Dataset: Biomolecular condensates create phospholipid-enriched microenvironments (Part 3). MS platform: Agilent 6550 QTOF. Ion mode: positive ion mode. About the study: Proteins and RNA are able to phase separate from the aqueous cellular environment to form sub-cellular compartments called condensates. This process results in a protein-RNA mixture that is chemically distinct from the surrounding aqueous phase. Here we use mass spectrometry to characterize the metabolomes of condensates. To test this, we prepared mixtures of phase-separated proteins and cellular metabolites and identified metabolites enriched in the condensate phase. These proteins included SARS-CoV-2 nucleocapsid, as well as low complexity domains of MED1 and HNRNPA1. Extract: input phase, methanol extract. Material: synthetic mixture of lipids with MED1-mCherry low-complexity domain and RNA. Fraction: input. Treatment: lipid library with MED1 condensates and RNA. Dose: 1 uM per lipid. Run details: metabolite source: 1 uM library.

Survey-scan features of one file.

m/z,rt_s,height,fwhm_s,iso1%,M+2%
172.097,102,2.8e4,59,-,-
272.187,103,1.3e4,13,-,-
247.093,104,2.2e4,25,-,-
396.394,104,1.9e4,10,-,-
177.087,105,2.6e4,34,-,-
903.397,105,1.5e4,18,-,-
281.247,106,2.4e4,47,-,-
251.186,107,2.3e4,6,-,-
332.057,107,1.2e4,19,-,-
708.489,110,3.5e4,5,-,-
716.551,110,3.2e4,5,-,-
292.114,111,2.9e4,29,-,-
590.206,111,2.3e4,6,-,-
573.180,111,2.2e4,6,-,-
59.048,111,1.6e4,8,-,-
448.362,111,1.2e4,10,-,-
329.095,113,2.7e4,29,-,-
239.157,113,1.8e4,7,-,-
314.096,113,1.5e4,34,-,-
236.097,113,1.3e4,27,-,-
766.531,114,2.6e4,9,-,-
569.097,114,1.3e4,7,-,-
211.169,115,1.5e4,24,-,-
335.231,115,1.1e4,31,-,-
131.081,116,3.8e4,25,-,-
255.159,116,3.4e4,23,-,-
155.070,116,1.4e4,19,-,-
209.187,116,1.3e4,9,-,-
473.265,116,1.3e4,28,-,-
329.237,116,1.1e4,28,-,-
269.211,117,3.5e4,37,-,-
313.273,117,3.4e4,57,-,-
297.242,117,3.1e4,41,-,-
159.076,117,3.1e4,26,-,-
299.258,117,2.8e4,42,-,-
260.183,117,2.8e4,28,-,-
195.137,117,2.5e4,31,-,-
285.242,117,2.5e4,35,-,-
213.149,117,2.3e4,70,-,-
149.059,117,2.2e4,22,-,-
285.207,117,2.2e4,55,-,-
313.237,117,2.2e4,58,-,-
291.263,117,2.2e4,30,-,-
371.075,117,2.1e4,18,-,-
279.160,117,2.1e4,25,-,-
263.232,117,2.1e4,20,-,-
629.152,117,2.0e4,29,-,-
253.215,117,1.8e4,44,-,-
355.321,117,1.8e4,49,-,-
229.143,117,1.7e4,27,-,-
492.389,117,1.7e4,14,-,-
277.250,117,1.6e4,27,-,-
167.106,117,1.6e4,30,-,-
199.169,117,1.6e4,38,-,-
161.095,117,1.6e4,20,-,-
370.225,117,1.6e4,4,-,-
265.181,117,1.5e4,32,-,-
259.156,117,1.4e4,22,-,-
109.100,117,1.4e4,26,-,-
215.127,117,1.3e4,21,-,-
322.316,117,1.3e4,20,-,-
363.362,117,1.2e4,29,-,-
259.193,117,1.1e4,6,-,-
249.108,117,1.1e4,8,-,-
195.102,117,1.1e4,26,-,-
358.297,117,1.1e4,35,-,-
235.170,117,1.1e4,33,-,-
301.206,117,1.1e4,8,-,-
540.445,117,1.0e4,7,-,-
281.175,117,1.0e4,21,-,-
232.118,117,1.0e4,12,-,-
179.107,117,1.0e4,29,-,-
185.117,117,1.0e4,35,-,-
760.578,117,9.9e3,6,-,-
269.247,118,3.7e4,28,-,-
353.233,118,3.6e4,33,-,-
227.198,118,3.6e4,7,-,-
241.182,118,3.3e4,23,-,-
255.231,118,3.1e4,30,-,-
335.330,118,3.0e4,23,-,-
241.215,118,2.9e4,33,-,-
283.263,118,2.7e4,37,-,-
297.278,118,2.6e4,38,-,-
307.299,118,2.6e4,20,-,-
213.184,118,2.4e4,43,-,-
239.155,118,2.3e4,6,-,-
271.191,118,2.2e4,35,-,-
327.289,118,2.2e4,51,-,-
271.226,118,2.2e4,40,-,-
257.175,118,2.1e4,33,-,-
342.225,118,2.1e4,31,-,-
313.159,118,2.1e4,12,-,-
287.193,118,2.0e4,16,-,-
370.258,118,1.9e4,50,-,-
243.159,118,1.9e4,31,-,-
323.185,118,1.9e4,46,-,-
272.187,118,1.8e4,18,-,-
181.122,118,1.8e4,28,-,-
203.105,118,1.7e4,18,-,-
280.190,118,1.7e4,40,-,-
258.207,118,1.7e4,23,-,-
251.193,118,1.7e4,14,-,-
223.168,118,1.7e4,33,-,-
246.171,118,1.6e4,31,-,-
171.137,118,1.6e4,46,-,-
421.335,118,1.6e4,33,-,-
329.271,118,1.6e4,30,-,-
287.224,118,1.6e4,19,-,-
254.212,118,1.5e4,17,-,-
314.271,118,1.5e4,33,-,-
349.346,118,1.5e4,44,-,-
300.256,118,1.4e4,39,-,-
330.264,118,1.4e4,40,-,-
286.240,118,1.4e4,42,-,-
243.196,118,1.4e4,40,-,-
249.221,118,1.4e4,22,-,-
338.234,118,1.3e4,16,-,-
370.333,118,1.2e4,39,-,-
275.163,118,1.2e4,24,-,-
238.179,118,1.2e4,20,-,-
265.214,118,1.2e4,37,-,-
232.155,118,1.2e4,17,-,-
181.048,118,1.1e4,8,-,-
256.194,118,1.1e4,28,-,-
254.141,118,1.1e4,37,-,-
327.078,118,1.1e4,9,-,-
205.085,118,1.0e4,35,-,-
241.145,118,1.0e4,25,-,-
155.106,118,9.2e3,27,-,-
255.194,119,3.3e4,32,-,-
391.284,119,2.8e4,35,36,-
89.070,119,1.7e4,31,-,-
416.215,119,1.5e4,31,-,-
267.159,119,1.5e4,28,-,-
199.133,119,1.5e4,32,-,-
111.044,119,1.5e4,24,-,-
253.179,119,1.3e4,28,-,-
256.263,119,1.3e4,11,-,-
332.182,119,1.3e4,6,-,-
353.305,119,1.2e4,40,-,-
219.103,119,1.1e4,31,-,-
383.318,119,1.0e4,27,-,-
273.220,119,1.0e4,10,-,-
298.201,119,1.0e4,35,-,-
371.314,120,3.0e4,56,-,-
173.083,120,2.6e4,20,-,-
283.226,120,2.5e4,46,-,-
299.222,120,2.0e4,36,-,-
278.180,120,1.8e4,39,-,-
236.128,120,1.8e4,48,-,-
307.202,120,1.7e4,27,-,-
341.270,120,1.7e4,28,-,-
249.185,120,1.6e4,35,-,-
266.175,120,1.5e4,9,-,-
279.230,120,1.4e4,37,-,-
169.086,120,1.4e4,26,-,-
342.304,120,1.3e4,38,-,-
121.051,120,1.3e4,41,-,-
353.340,120,1.2e4,39,-,-
302.238,120,1.2e4,38,-,-
165.090,120,1.2e4,27,-,-
322.295,120,1.2e4,37,-,-
240.196,120,1.2e4,16,-,-
213.113,120,1.0e4,33,-,-
261.241,120,1.0e4,32,-,-
752.515,120,1.0e4,8,-,-
127.050,120,1.0e4,7,-,-
318.226,120,9.6e3,4,-,-
312.190,121,3.8e4,32,-,-
227.164,121,3.3e4,23,-,-
312.211,121,3.0e4,32,-,-
89.034,121,2.7e4,58,-,-
273.171,121,2.5e4,25,-,-
311.256,121,2.5e4,37,-,-
432.239,121,2.1e4,34,-,-
267.195,121,1.9e4,29,-,-
327.254,121,1.8e4,46,-,-
183.101,121,1.6e4,28,-,-
217.107,121,1.6e4,17,-,-
325.309,121,1.6e4,34,-,-
267.229,121,1.6e4,33,-,-
211.132,121,1.5e4,30,-,-
301.239,121,1.5e4,21,-,-
355.286,121,1.5e4,41,-,-
357.299,121,1.4e4,11,-,-
239.199,121,1.3e4,41,-,-
199.096,121,1.3e4,23,-,-
186.113,121,1.3e4,15,-,-
372.316,121,1.3e4,41,-,-
255.125,121,1.3e4,27,-,-
97.064,121,1.2e4,23,-,-
274.202,121,1.2e4,25,-,-
242.179,121,1.2e4,10,-,-
356.319,121,1.1e4,36,-,-
427.378,121,1.1e4,34,-,-
374.290,121,1.0e4,27,-,-
123.044,121,1.0e4,25,-,-
584.473,121,9.6e3,7,-,-
302.198,121,9.2e3,24,-,-
312.198,122,3.4e4,15,-,-
